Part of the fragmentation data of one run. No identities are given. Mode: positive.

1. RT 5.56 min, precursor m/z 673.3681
	485.1008 [20]
	473.2073 [133]
	458.1387 [19]
	372.2221 [114]
	371.2186 [1000]
	331.1367 [29]
	326.1434 [94]
	325.1403 [854]
	231.1716 [135]
	163.0362 [180]

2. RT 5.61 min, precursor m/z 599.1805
	599.1766 [492]
	554.1818 [457]
	459.2057 [159]
	432.0978 [213]
	392.0768 [344]
	391.0705 [1000]
	363.0753 [169]
	335.0077 [366]
	307.0130 [637]
	240.9664 [527]

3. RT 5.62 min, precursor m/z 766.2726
	570.1722 [30]
	569.1687 [160]
	525.1794 [78]
	449.1306 [117]
	448.1277 [1000]
	393.0681 [68]
	392.0652 [824]
	374.0548 [39]
	345.0154 [43]
	336.0030 [123]

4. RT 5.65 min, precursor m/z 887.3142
	570.1721 [214]
	569.1690 [1000]
	526.1830 [109]
	525.1794 [626]
	524.1722 [246]
	510.1559 [120]
	497.1843 [132]
	496.1789 [212]
	482.1635 [74]
	376.0463 [107]

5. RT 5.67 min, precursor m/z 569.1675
	569.1639 [533]
	528.1906 [1000]
	526.1848 [250]
	525.1795 [978]
	524.1721 [395]
	510.1559 [192]
	497.1837 [186]
	496.1783 [404]
	376.0462 [189]
	270.0418 [147]

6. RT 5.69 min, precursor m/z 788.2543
	788.2545 [700]
	593.1622 [155]
	592.1589 [686]
	548.1697 [406]
	525.1797 [239]
	448.1279 [115]
	392.0654 [154]
	342.1385 [127]
	341.1350 [1000]
	316.2839 [130]

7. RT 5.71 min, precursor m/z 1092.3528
	449.1305 [108]
	448.1275 [1000]
	393.0679 [84]
	392.0651 [962]
	374.0549 [46]
	350.0546 [29]
	345.0155 [72]
	336.0029 [166]
	334.9945 [25]
	278.9815 [21]

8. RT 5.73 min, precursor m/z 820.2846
	551.1954 [81]
	449.1310 [143]
	448.1279 [982]
	393.0684 [114]
	392.0654 [1000]
	374.0550 [41]
	350.0553 [23]
	345.0157 [58]
	336.0031 [145]
	334.9947 [21]

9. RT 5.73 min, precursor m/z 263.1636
	263.1619 [1000]
	246.0881 [183]
	245.1532 [210]
	219.1375 [244]
	151.0751 [154]
	149.1322 [316]
	147.1165 [184]
	113.0231 [214]
	97.0282 [302]
	81.0697 [167]

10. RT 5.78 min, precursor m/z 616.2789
	420.1778 [112]
	419.1746 [1000]
	363.1117 [25]
	362.1032 [15]

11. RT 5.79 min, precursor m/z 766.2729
	570.1720 [29]
	569.1685 [135]
	525.1798 [69]
	449.1309 [133]
	448.1279 [1000]
	393.0682 [89]
	392.0654 [842]
	374.0548 [33]
	345.0157 [42]
	336.0031 [117]

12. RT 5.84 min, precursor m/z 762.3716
	565.2680 [249]
	547.2582 [84]
	454.1510 [398]
	449.1308 [147]
	448.1279 [896]
	424.1404 [138]
	393.0684 [135]
	392.0655 [1000]
	336.0033 [140]
	275.0571 [213]

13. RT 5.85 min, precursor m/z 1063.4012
	449.1304 [19]
	448.1276 [191]
	420.1773 [100]
	419.1743 [1000]
	393.0683 [16]
	392.0652 [185]
	363.1118 [30]
	362.1032 [15]
	345.0155 [10]
	336.0029 [28]

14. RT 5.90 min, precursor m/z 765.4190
	568.3151 [499]
	507.2626 [208]
	448.1278 [795]
	392.0653 [1000]
	312.0757 [660]
	311.0680 [519]
	287.0426 [187]
	286.0604 [502]
	230.9819 [366]
	212.9712 [287]

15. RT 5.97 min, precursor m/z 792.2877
	449.1311 [138]
	448.1281 [1000]
	393.0684 [105]
	392.0655 [993]
	374.0547 [43]
	350.0556 [23]
	345.0158 [55]
	336.0031 [158]
	318.2994 [61]
	60.0446 [40]

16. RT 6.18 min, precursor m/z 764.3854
	567.2841 [287]
	549.2742 [175]
	449.1299 [107]
	448.1279 [794]
	425.1472 [111]
	424.1401 [276]
	393.0686 [123]
	392.0655 [1000]
	336.0034 [148]
	287.1637 [82]

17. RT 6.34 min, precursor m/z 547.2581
	475.1999 [86]
	373.1689 [137]
	351.1600 [115]
	333.1480 [212]
	332.1425 [1000]
	330.1267 [187]
	288.0519 [80]
	278.0962 [254]
	276.0800 [74]
	55.9346 [110]

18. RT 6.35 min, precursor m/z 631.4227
	377.2179 [33]
	376.2148 [259]
	354.2020 [26]
	353.1989 [239]
	336.1918 [112]
	335.1884 [1000]
	317.1779 [76]
	304.1576 [42]
	281.1418 [187]
	263.1310 [92]

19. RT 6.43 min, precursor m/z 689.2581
	492.1545 [636]
	460.1284 [164]
	449.1312 [113]
	448.1282 [921]
	436.0919 [156]
	405.0727 [136]
	404.0657 [235]
	392.0656 [1000]
	348.0032 [146]
	336.0034 [164]

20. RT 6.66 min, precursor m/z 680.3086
	680.3074 [313]
	638.3064 [147]
	637.2916 [206]
	610.2628 [164]
	609.2595 [670]
	465.1308 [1000]
	438.1434 [205]
	412.1561 [353]
	326.0676 [149]
	271.2051 [208]

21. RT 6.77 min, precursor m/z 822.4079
	626.3067 [133]
	625.3040 [573]
	569.2170 [122]
	529.1939 [194]
	528.1909 [1000]
	464.2392 [31]
	334.1092 [47]
	287.1637 [47]
	275.1635 [31]
	262.1797 [42]

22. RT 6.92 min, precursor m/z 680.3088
	680.3085 [334]
	637.2860 [367]
	610.2630 [176]
	609.2599 [790]
	466.1336 [124]
	465.1308 [1000]
	438.1432 [231]
	421.1406 [127]
	412.1561 [350]
	89.0595 [156]

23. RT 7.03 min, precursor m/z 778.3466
	582.2454 [166]
	581.2419 [638]
	449.1309 [164]
	448.1279 [965]
	432.0965 [259]
	392.0663 [1000]
	391.0703 [996]
	363.0749 [143]
	335.0078 [320]
	307.0129 [517]

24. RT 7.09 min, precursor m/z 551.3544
	551.3546 [1000]
	465.2447 [27]
	199.0936 [14]
	185.0766 [18]
	184.1692 [83]
	184.0730 [229]
	171.0623 [13]
	124.9995 [11]
	111.0414 [11]
	86.0963 [19]

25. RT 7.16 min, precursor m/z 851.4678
	655.3700 [28]
	654.3666 [101]
	570.2195 [29]
	569.2165 [133]
	529.1935 [193]
	528.1906 [1000]
	495.1558 [23]
	472.1277 [23]
	334.1090 [27]
	229.1429 [28]

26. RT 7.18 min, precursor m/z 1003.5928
	681.3111 [204]
	680.3081 [887]
	637.2911 [291]
	610.2632 [200]
	609.2598 [1000]
	465.1307 [818]
	440.1882 [107]
	438.1432 [173]
	412.1558 [324]
	364.0706 [104]

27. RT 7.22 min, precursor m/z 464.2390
	464.2396 [1000]
	446.2278 [8]
	407.1683 [9]
	355.1378 [9]
	297.1453 [11]
	95.0853 [7]
	81.0697 [6]
	69.0698 [5]

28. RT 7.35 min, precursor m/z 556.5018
	556.5031 [1000]
	515.3254 [23]
	354.3356 [73]
	236.0887 [172]
	200.1643 [74]
	187.1520 [52]
	186.1485 [935]
	168.1378 [45]
	98.0599 [24]
	72.0807 [32]

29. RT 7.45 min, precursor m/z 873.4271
	489.2343 [86]
	466.2187 [56]
	449.2112 [145]
	449.1317 [38]
	448.2081 [1000]
	448.1288 [229]
	393.0681 [31]
	392.0654 [250]
	336.0029 [47]
	230.0785 [16]

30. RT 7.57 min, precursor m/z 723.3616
	723.3610 [612]
	487.2216 [65]
	436.2301 [152]
	435.2267 [952]
	417.2162 [264]
	406.2201 [158]
	405.2162 [1000]
	376.1894 [82]
	187.0861 [60]
	184.0731 [68]

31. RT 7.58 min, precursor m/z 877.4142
	681.3123 [308]
	680.3091 [1000]
	662.2993 [471]
	609.2600 [816]
	465.1306 [977]
	448.1276 [962]
	438.1432 [826]
	412.1559 [301]
	392.0651 [818]
	364.0706 [375]

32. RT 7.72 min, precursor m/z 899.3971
	899.3882 [156]
	681.3122 [184]
	680.3090 [834]
	637.2914 [278]
	610.2629 [214]
	609.2597 [1000]
	465.1307 [942]
	440.1881 [130]
	438.1432 [228]
	412.1557 [391]

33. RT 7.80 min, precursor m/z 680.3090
	680.3091 [381]
	637.2916 [259]
	610.2632 [172]
	609.2601 [834]
	465.1309 [1000]
	440.1876 [125]
	438.1434 [258]
	421.1410 [142]
	412.1560 [381]
	364.0709 [145]

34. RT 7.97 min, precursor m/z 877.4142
	680.3090 [967]
	662.2990 [510]
	609.2599 [831]
	483.2057 [273]
	465.1306 [1000]
	448.1276 [893]
	438.1432 [764]
	412.1560 [300]
	392.0649 [784]
	364.0705 [308]

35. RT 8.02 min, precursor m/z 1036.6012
	681.3128 [215]
	680.3087 [905]
	637.2912 [287]
	610.2626 [195]
	609.2597 [1000]
	465.1306 [765]
	440.1888 [99]
	438.1442 [149]
	421.1407 [99]
	412.1556 [284]

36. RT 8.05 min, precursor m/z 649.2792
	649.2784 [210]
	626.2629 [22]
	609.2551 [180]
	608.2529 [1000]
	607.2594 [15]
	476.1230 [39]
	432.0961 [23]
	288.1198 [22]
	184.0731 [26]
	81.0697 [11]

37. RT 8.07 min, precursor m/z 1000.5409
	566.2400 [60]
	526.2168 [128]
	525.2136 [1000]
	508.2066 [32]
	507.2032 [210]
	489.1927 [137]
	487.1771 [56]
	452.2762 [48]
	305.0305 [35]
	291.0155 [32]

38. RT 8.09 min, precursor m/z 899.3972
	899.3879 [174]
	681.3117 [177]
	680.3088 [860]
	637.2914 [327]
	610.2632 [218]
	609.2600 [1000]
	466.1342 [137]
	465.1309 [974]
	438.1434 [233]
	412.1559 [382]

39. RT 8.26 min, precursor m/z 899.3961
	899.3907 [142]
	681.3121 [200]
	680.3090 [771]
	637.2916 [281]
	610.2629 [219]
	609.2598 [1000]
	465.1308 [861]
	438.1435 [212]
	421.1406 [121]
	412.1557 [366]

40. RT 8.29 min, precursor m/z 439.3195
	439.3246 [816]
	121.1010 [533]
	113.0595 [351]
	109.1010 [441]
	95.0854 [685]
	85.0647 [698]
	83.0854 [397]
	81.0698 [535]
	69.0699 [1000]
	57.0701 [367]

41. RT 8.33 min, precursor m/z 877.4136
	680.3091 [1000]
	662.2996 [411]
	609.2598 [798]
	483.2061 [293]
	465.1308 [965]
	448.1276 [726]
	438.1434 [689]
	412.1559 [328]
	392.0652 [654]
	364.0706 [323]

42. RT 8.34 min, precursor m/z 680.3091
	680.3093 [411]
	637.2916 [273]
	610.2633 [199]
	609.2598 [877]
	466.1334 [133]
	465.1307 [1000]
	438.1432 [296]
	421.1410 [152]
	412.1559 [395]
	364.0710 [162]

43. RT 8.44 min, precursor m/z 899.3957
	899.3924 [160]
	681.3118 [198]
	680.3090 [910]
	637.2914 [302]
	610.2626 [194]
	609.2598 [1000]
	465.1306 [804]
	438.1430 [195]
	421.1407 [111]
	412.1558 [364]

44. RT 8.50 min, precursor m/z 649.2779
	649.2789 [228]
	626.2625 [20]
	609.2549 [186]
	608.2529 [1000]
	607.2605 [16]
	476.1230 [14]
	309.2779 [29]
	287.1633 [17]
	184.0730 [74]
	81.0684 [13]

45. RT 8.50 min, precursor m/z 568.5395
	568.5392 [958]
	551.5158 [31]
	550.5302 [21]
	528.1905 [302]
	382.3666 [55]
	171.1570 [44]
	170.1535 [1000]
	156.1379 [47]
	113.0958 [44]
	72.0807 [25]

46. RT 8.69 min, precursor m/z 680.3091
	680.3093 [424]
	637.2917 [285]
	610.2634 [219]
	609.2601 [950]
	465.1309 [1000]
	440.1882 [136]
	438.1434 [228]
	421.1412 [155]
	412.1562 [409]
	364.0709 [142]

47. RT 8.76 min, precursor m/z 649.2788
	649.2797 [242]
	626.2623 [29]
	609.2549 [204]
	608.2528 [1000]
	476.1233 [24]
	184.0730 [63]
	109.1010 [16]
	95.0854 [21]
	81.0697 [21]
	59.0493 [38]

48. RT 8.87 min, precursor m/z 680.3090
	680.3090 [401]
	637.2911 [255]
	610.2627 [167]
	609.2598 [917]
	466.1336 [132]
	465.1307 [1000]
	438.1432 [220]
	421.1409 [142]
	412.1558 [410]
	364.0708 [126]

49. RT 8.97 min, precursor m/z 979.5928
	979.5925 [1000]
	817.5396 [59]
	700.3560 [100]
	699.3528 [514]
	538.3055 [66]
	537.3020 [423]
	421.1301 [32]
	365.1040 [60]
	347.0936 [30]
	306.2782 [25]

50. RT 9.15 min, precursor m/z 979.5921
	979.5931 [1000]
	817.5409 [48]
	760.3702 [51]
	700.3564 [80]
	699.3530 [449]
	538.3054 [44]
	537.3022 [316]
	339.2881 [32]
	306.2784 [47]
	184.0729 [56]

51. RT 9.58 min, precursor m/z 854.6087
	854.6067 [394]
	658.5077 [231]
	657.5044 [1000]
	378.1903 [60]
	377.2652 [47]
	337.2724 [51]
	321.2393 [135]
	220.0940 [501]
	95.0853 [40]
	81.0698 [53]

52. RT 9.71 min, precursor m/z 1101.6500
	1101.6514 [1000]
	846.4131 [60]
	845.4097 [270]
	821.4110 [137]
	777.5456 [34]
	567.1880 [61]
	521.3071 [53]
	509.1463 [69]
	497.3074 [34]
	347.0939 [75]

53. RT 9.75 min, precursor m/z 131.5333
	115.9637 [151]
	112.0177 [302]
	111.0200 [1000]
	110.0197 [61]
	98.0069 [143]
	97.0093 [406]
	89.0017 [161]
	88.0041 [531]
	87.0040 [78]
	86.0964 [102]

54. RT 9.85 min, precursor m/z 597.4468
	597.4426 [701]
	320.2266 [93]
	319.2234 [1000]
	317.2083 [238]
	121.1030 [71]
	109.1030 [75]
	95.0873 [119]
	93.0716 [73]
	81.0716 [146]
	67.0559 [73]

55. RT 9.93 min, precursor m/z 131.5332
	120.0252 [52]
	115.9638 [113]
	112.0177 [233]
	111.0200 [1000]
	110.0198 [60]
	98.0071 [73]
	97.0094 [238]
	89.0017 [88]
	88.0041 [337]
	86.0963 [67]

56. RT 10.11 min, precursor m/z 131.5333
	115.9639 [78]
	112.0176 [210]
	111.0201 [1000]
	110.0201 [43]
	97.0093 [234]
	89.0017 [69]
	88.0040 [245]
	86.0963 [71]
	78.9990 [37]
	69.9649 [127]

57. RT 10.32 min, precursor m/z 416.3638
	416.3637 [683]
	205.1220 [28]
	200.0913 [32]
	191.1063 [286]
	177.0907 [50]
	164.0829 [43]
	152.0820 [111]
	151.0750 [1000]
	150.0672 [272]
	134.0962 [36]

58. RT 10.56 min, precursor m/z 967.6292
	967.6245 [1000]
	805.5783 [54]
	686.3732 [69]
	685.3740 [475]
	523.3232 [142]
	405.1356 [88]
	347.0934 [49]
	339.2882 [27]
	91.0404 [30]
	85.0298 [30]

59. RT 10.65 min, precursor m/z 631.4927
	631.4887 [291]
	587.4406 [87]
	586.4369 [332]
	531.3778 [85]
	530.3749 [371]
	475.3150 [179]
	474.3121 [1000]
	419.2524 [70]
	418.2495 [481]
	362.1870 [163]

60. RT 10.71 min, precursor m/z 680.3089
	680.3093 [293]
	637.2919 [204]
	610.2631 [148]
	609.2598 [729]
	466.1339 [116]
	465.1307 [1000]
	438.1433 [219]
	421.1412 [120]
	412.1561 [338]
	364.0704 [131]

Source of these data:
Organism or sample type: Alternaria
MS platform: Q Exactive
Study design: Nearly 200 Alternaria isolates from a citizen-science soil collection were cultured in duplicate on Cheerios solid medium and extracted with ethyl acetate. LC-MS/MS profiling was used to assess chemical feature and scaffold diversity across ITS-based clades.
Preparation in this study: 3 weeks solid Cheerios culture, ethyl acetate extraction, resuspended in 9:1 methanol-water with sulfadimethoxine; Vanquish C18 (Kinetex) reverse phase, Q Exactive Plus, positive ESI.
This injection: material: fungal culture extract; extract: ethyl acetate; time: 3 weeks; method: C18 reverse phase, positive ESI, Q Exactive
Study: Chemical and Genetic Fungal Diversity
